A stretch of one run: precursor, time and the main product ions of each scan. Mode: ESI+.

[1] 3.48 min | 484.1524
**++++ (50-100%)** 259.0976
**+++ (20-50%)** 229.0851
**++ (5-20%)** 205.0494, 213.0562, 229.0479, 243.1001, 252.0711, 260.1016, 273.0774, 369.1055

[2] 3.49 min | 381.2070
**++++ (50-100%)** 313.1438, 371.1058
**+++ (20-50%)** 229.0861, 275.0727, 362.0999
**++ (5-20%)** 217.0515, 246.0888, 266.0721, 267.0369, 314.1497

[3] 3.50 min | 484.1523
**++++ (50-100%)** 259.0967
**+++ (20-50%)** 229.0875
**++ (5-20%)** 189.0557, 213.0549, 217.0495, 227.0732, 243.1018, 251.0680, 260.1018, 379.1172

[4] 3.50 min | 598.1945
**++++ (50-100%)** 345.2410
**+++ (20-50%)** 226.0359, 243.1715, 259.1000, 266.0687, 369.1143, 371.1089, 378.1104, 380.1133, 484.1534

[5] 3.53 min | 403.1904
**++++ (50-100%)** 335.1242, 371.0992, 403.1852
**+++ (20-50%)** 229.0848, 243.1703, 330.9124, 334.1161, 336.9983, 352.1555, 384.1159

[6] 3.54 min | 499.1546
**++++ (50-100%)** 259.0963
**+++ (20-50%)** 229.0865, 251.0672, 252.0703, 260.1008, 268.1068
**++ (5-20%)** 205.0497, 377.1162, 386.1041, 395.1282

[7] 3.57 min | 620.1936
**++++ (50-100%)** 401.1175
**+++ (20-50%)** 184.9487, 272.0706, 279.1442, 281.0741, 360.0921, 361.2407, 371.1016, 385.1261, 386.1161

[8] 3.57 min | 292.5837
**++++ (50-100%)** 251.0690
**++ (5-20%)** 252.0734, 269.0785
**+ (0-5%)** 213.0495, 229.0852, 250.0546, 253.0682, 259.0938, 270.0779, 281.0787

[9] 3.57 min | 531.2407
**++++ (50-100%)** 259.0954
**+++ (20-50%)** 282.0817
**++ (5-20%)** 83.0927, 107.0864, 213.0552, 229.0845, 283.0890, 306.0883, 403.0737, 405.1213

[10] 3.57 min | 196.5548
**++++ (50-100%)** 161.0388, 170.0401
**+++ (20-50%)** 143.0283, 152.0316, 179.0469, 193.0561
**++ (5-20%)** 128.0615, 142.0461, 156.0138, 182.0524

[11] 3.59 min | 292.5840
**++++ (50-100%)** 251.0691
**+++ (20-50%)** 269.0792
**++ (5-20%)** 252.0726
**+ (0-5%)** 90.9766, 213.0549, 255.0653, 260.0489, 279.0698, 284.0645, 290.0819

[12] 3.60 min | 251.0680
**++++ (50-100%)** 251.0697
**+ (0-5%)** 84.0822, 120.0452, 134.0570, 145.0209, 150.0934, 170.0385, 203.0332, 220.1793, 223.9537

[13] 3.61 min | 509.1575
**++++ (50-100%)** 281.0794
**+++ (20-50%)** 251.0683, 265.0832, 282.0827, 299.0901
**++ (5-20%)** 252.0742, 267.1028, 269.0776, 280.1269
**+ (0-5%)** 300.0945

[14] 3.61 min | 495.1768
**++++ (50-100%)** 265.0835
**+++ (20-50%)** 251.0681, 267.1006
**++ (5-20%)** 252.0714, 266.0869, 268.0996, 269.0791
**+ (0-5%)** 173.0776, 285.1092, 384.1255

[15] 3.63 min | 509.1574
**++++ (50-100%)** 251.0686, 281.0799
**+++ (20-50%)** 265.0850
**++ (5-20%)** 252.0734, 267.1000, 269.0810, 282.0833, 299.0894
**+ (0-5%)** 300.0921, 322.1054

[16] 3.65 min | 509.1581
**++++ (50-100%)** 251.0687, 281.0793
**++ (5-20%)** 252.0737, 265.0858, 267.1000, 269.0804, 282.0825, 299.0892
**+ (0-5%)** 266.0861, 280.1325

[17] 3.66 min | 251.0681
**++++ (50-100%)** 251.0698
**++ (5-20%)** 195.0646
**+ (0-5%)** 81.0346, 177.0524, 201.0136, 207.0160, 213.0292, 225.0125, 226.9666, 239.0512

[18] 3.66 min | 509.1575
**++++ (50-100%)** 251.0680, 281.0794
**+++ (20-50%)** 265.0837, 299.0892
**++ (5-20%)** 252.0718, 269.0795, 282.0832
**+ (0-5%)** 266.0875, 267.1004, 300.0884

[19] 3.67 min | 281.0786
**++++ (50-100%)** 281.0804
**++ (5-20%)** 182.0365, 229.1012, 230.0928, 261.1124, 267.0997, 268.0831, 272.0774, 279.0891
**+ (0-5%)** 243.0935

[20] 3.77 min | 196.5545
**++++ (50-100%)** 161.0352, 170.0411
**+++ (20-50%)** 134.0183, 143.0252, 152.0297
**++ (5-20%)** 155.0842, 179.0479, 182.0609, 185.0601, 193.0574

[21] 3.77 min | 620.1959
**++++ (50-100%)** 288.0885, 361.0601, 386.1056, 402.1174, 506.1529, 507.1415
**+++ (20-50%)** 296.0825, 374.0660, 387.1075, 393.1204

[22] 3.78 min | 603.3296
**++++ (50-100%)** 345.2395
**+++ (20-50%)** 81.0311, 243.1710, 346.2436, 349.1402
**++ (5-20%)** 125.0582, 244.1780, 281.0761, 386.1115, 491.1400

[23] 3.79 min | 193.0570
**++++ (50-100%)** 161.0351, 170.0410
**+++ (20-50%)** 134.0193, 141.0659, 152.0294, 155.0819, 175.0475, 179.0449, 181.0302, 185.0570

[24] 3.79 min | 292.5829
**++++ (50-100%)** 251.0698
**+++ (20-50%)** 269.0791
**++ (5-20%)** 252.0726
**+ (0-5%)** 200.0435, 229.0863, 253.0793, 270.0799, 280.0510, 281.0700, 282.0807

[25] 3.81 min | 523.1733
**++++ (50-100%)** 265.0835, 281.0806
**+++ (20-50%)** 267.0966
**++ (5-20%)** 229.0806, 266.0871, 285.1134, 299.0888, 386.1163
**+ (0-5%)** 282.0749, 521.1398

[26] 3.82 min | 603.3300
**++++ (50-100%)** 345.2392
**+++ (20-50%)** 81.0310, 243.1729, 346.2429, 349.1405
**++ (5-20%)** 125.0572, 183.0993, 281.0765, 350.1469, 386.1124

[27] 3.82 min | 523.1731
**++++ (50-100%)** 265.0833, 281.0804
**+++ (20-50%)** 266.0859, 267.0986
**++ (5-20%)** 245.1212, 282.0784, 285.1187, 299.0845, 371.1052, 521.1372

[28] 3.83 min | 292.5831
**++++ (50-100%)** 251.0678
**+++ (20-50%)** 252.0698, 269.0773
**+ (0-5%)** 175.0394, 229.0835, 253.0740, 270.0811, 280.0791, 281.0665, 285.0455

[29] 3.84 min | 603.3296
**++++ (50-100%)** 345.2409
**+++ (20-50%)** 81.0309, 125.0574, 243.1716, 346.2439, 349.1414
**++ (5-20%)** 244.1767, 281.0783, 386.1111, 491.1445

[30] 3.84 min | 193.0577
**++++ (50-100%)** 143.0281, 170.0427
**+++ (20-50%)** 134.0220, 135.0417, 138.0258, 152.0303, 161.0391, 178.0552, 179.0472, 193.0571

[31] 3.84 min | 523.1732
**++++ (50-100%)** 265.0841, 281.0797
**+++ (20-50%)** 267.0995
**++ (5-20%)** 229.0862, 266.0903, 282.0828, 299.0879, 371.1037, 521.1298
**+ (0-5%)** 380.1118

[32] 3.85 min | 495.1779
**++++ (50-100%)** 265.0839
**+++ (20-50%)** 251.0689, 267.1004
**++ (5-20%)** 266.0882, 269.0784, 285.1104
**+ (0-5%)** 252.0703, 265.0425, 268.1042, 288.0827

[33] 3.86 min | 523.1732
**++++ (50-100%)** 265.0844
**+++ (20-50%)** 267.0968, 281.0794
**++ (5-20%)** 266.0895, 282.0822, 285.1148, 299.0907, 371.1069, 387.1119
**+ (0-5%)** 268.0966

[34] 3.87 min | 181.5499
**++++ (50-100%)** 177.0493
**+++ (20-50%)** 123.0438, 141.9591, 161.0381, 169.0526, 170.0380, 178.0606
**++ (5-20%)** 118.0199, 155.0792, 179.0497

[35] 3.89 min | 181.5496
**++++ (50-100%)** 177.0479, 179.0513
**+++ (20-50%)** 97.9680, 97.9923, 123.0430, 141.9596, 151.0415, 156.1467, 170.0464, 178.0499

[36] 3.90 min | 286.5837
**++++ (50-100%)** 229.0889, 275.0780
**+++ (20-50%)** 230.0907, 266.0675, 273.0689
**++ (5-20%)** 187.0399, 214.0634, 223.1728, 257.0723, 285.0479

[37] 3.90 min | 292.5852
**++++ (50-100%)** 251.0687
**+++ (20-50%)** 269.0799
**++ (5-20%)** 252.0733
**+ (0-5%)** 177.0446, 229.0947, 241.0535, 253.0768, 270.0837, 281.0727, 290.0783

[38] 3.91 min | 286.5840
**++++ (50-100%)** 229.0867, 266.0734, 275.0771
**++ (5-20%)** 159.0449, 175.0378, 243.1057, 257.0629, 273.0576, 274.0878, 278.2733

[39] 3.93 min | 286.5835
**++++ (50-100%)** 229.0847, 275.0761
**+++ (20-50%)** 266.0708
**++ (5-20%)** 175.0405, 185.0687, 201.0606, 230.0936, 267.0307, 273.0652, 278.0751

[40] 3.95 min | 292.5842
**++++ (50-100%)** 251.0676
**+++ (20-50%)** 269.0783
**++ (5-20%)** 252.0717
**+ (0-5%)** 185.0511, 253.1169, 257.0681, 270.0817, 271.0756, 273.0624, 290.0787

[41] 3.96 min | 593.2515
**++++ (50-100%)** 349.1407
**+++ (20-50%)** 266.0690, 350.1441, 371.1038, 380.1125, 476.1376
**++ (5-20%)** 265.0816, 285.0473, 345.2432, 362.1019

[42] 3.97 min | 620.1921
**++++ (50-100%)** 189.0617, 392.1243, 393.2961, 401.1025, 506.1491
**+++ (20-50%)** 198.0271, 203.1831, 384.0969, 393.1174, 410.1261

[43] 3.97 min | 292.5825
**++++ (50-100%)** 251.0671
**++ (5-20%)** 252.0709, 269.0809
**+ (0-5%)** 229.0889, 240.0455, 244.0374, 253.0562, 259.0968, 268.0722, 270.0876

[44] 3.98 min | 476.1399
**++++ (50-100%)** 251.0675
**+++ (20-50%)** 229.0861
**++ (5-20%)** 230.0923, 245.1165, 252.0722, 269.0802, 371.1048
**+ (0-5%)** 257.0630, 266.0710, 270.0797

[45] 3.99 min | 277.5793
**++++ (50-100%)** 275.0765
**+++ (20-50%)** 257.0640, 265.0764, 266.0687
**++ (5-20%)** 84.9611, 214.0676, 229.0803, 230.0982, 265.2110, 274.0757

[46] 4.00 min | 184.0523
**++++ (50-100%)** 141.9591, 159.9680, 161.0374, 170.0399, 179.0447, 182.0519
**+++ (20-50%)** 97.9692, 152.0302, 179.0304, 180.0515

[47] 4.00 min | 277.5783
**++++ (50-100%)** 275.0756
**+++ (20-50%)** 123.0426, 229.0861, 248.0545, 266.0707, 274.0567
**++ (5-20%)** 84.9587, 159.0372, 266.2746, 274.2471

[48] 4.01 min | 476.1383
**++++ (50-100%)** 251.0694
**+++ (20-50%)** 229.0867, 269.0807
**++ (5-20%)** 230.0872, 245.1162, 252.0715, 371.1062
**+ (0-5%)** 246.1193, 251.1079, 275.0772

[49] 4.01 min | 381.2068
**++++ (50-100%)** 313.1425, 371.1043
**+++ (20-50%)** 257.0712, 257.0784, 275.0741
**++ (5-20%)** 143.0300, 175.0371, 185.0582, 201.0548, 271.0994

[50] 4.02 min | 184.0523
**++++ (50-100%)** 159.9675, 161.0357, 170.0405, 182.0491
**+++ (20-50%)** 97.9691, 128.0617, 131.9696, 141.9585, 152.0285, 179.0457

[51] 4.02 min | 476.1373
**++++ (50-100%)** 251.0678
**+++ (20-50%)** 229.0856
**++ (5-20%)** 245.1167, 252.0713, 269.0804, 371.1029
**+ (0-5%)** 230.0909, 246.1203, 270.0807, 275.0753

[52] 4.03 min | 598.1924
**++++ (50-100%)** 243.1730, 345.2396
**+++ (20-50%)** 81.0317, 125.0576, 248.0608, 266.0953, 283.0880, 369.1018, 405.1227, 483.1426

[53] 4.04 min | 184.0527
**++++ (50-100%)** 161.0359, 170.0430, 179.0481, 182.0522
**+++ (20-50%)** 97.9693, 134.0228, 141.9587, 143.0258, 152.0310, 159.9700

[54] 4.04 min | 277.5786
**++++ (50-100%)** 266.0695, 275.0770
**+++ (20-50%)** 213.0491, 259.0981, 265.0509, 274.0519
**++ (5-20%)** 77.0364, 145.1021, 267.0646, 274.0844

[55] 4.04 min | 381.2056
**++++ (50-100%)** 313.1429, 371.1056
**+++ (20-50%)** 229.0868
**++ (5-20%)** 183.0812, 213.0528, 257.0787, 269.0826, 271.0948, 285.0423, 314.1368

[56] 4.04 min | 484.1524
**++++ (50-100%)** 259.0967
**+++ (20-50%)** 229.0852
**++ (5-20%)** 189.0559, 205.0509, 229.0483, 245.1170, 252.0712, 253.0780, 260.1010, 369.1047

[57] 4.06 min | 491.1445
**++++ (50-100%)** 265.0837
**++ (5-20%)** 229.0830, 243.1004, 251.0670, 259.0927, 260.1018, 266.0875, 267.1041, 386.1051
**+ (0-5%)** 245.1172

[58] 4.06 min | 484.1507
**++++ (50-100%)** 259.0962
**++ (5-20%)** 189.0544, 229.0486, 229.0843, 243.1006, 251.0692, 253.0775, 264.0748, 370.0973, 379.1233

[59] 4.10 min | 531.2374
**++++ (50-100%)** 259.0965
**+++ (20-50%)** 159.0335, 243.1689, 273.0749, 303.1961, 339.0329, 379.1286
**++ (5-20%)** 209.0893, 251.0668, 260.0976

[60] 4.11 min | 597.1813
**++++ (50-100%)** 350.1400, 369.1049, 371.1047, 484.1481
**+++ (20-50%)** 211.0728, 229.0878, 243.1773, 267.0984, 378.1172, 379.1181

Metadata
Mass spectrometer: maXis 4G
Run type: blank
Method: maXis 4G LC-MS
Study: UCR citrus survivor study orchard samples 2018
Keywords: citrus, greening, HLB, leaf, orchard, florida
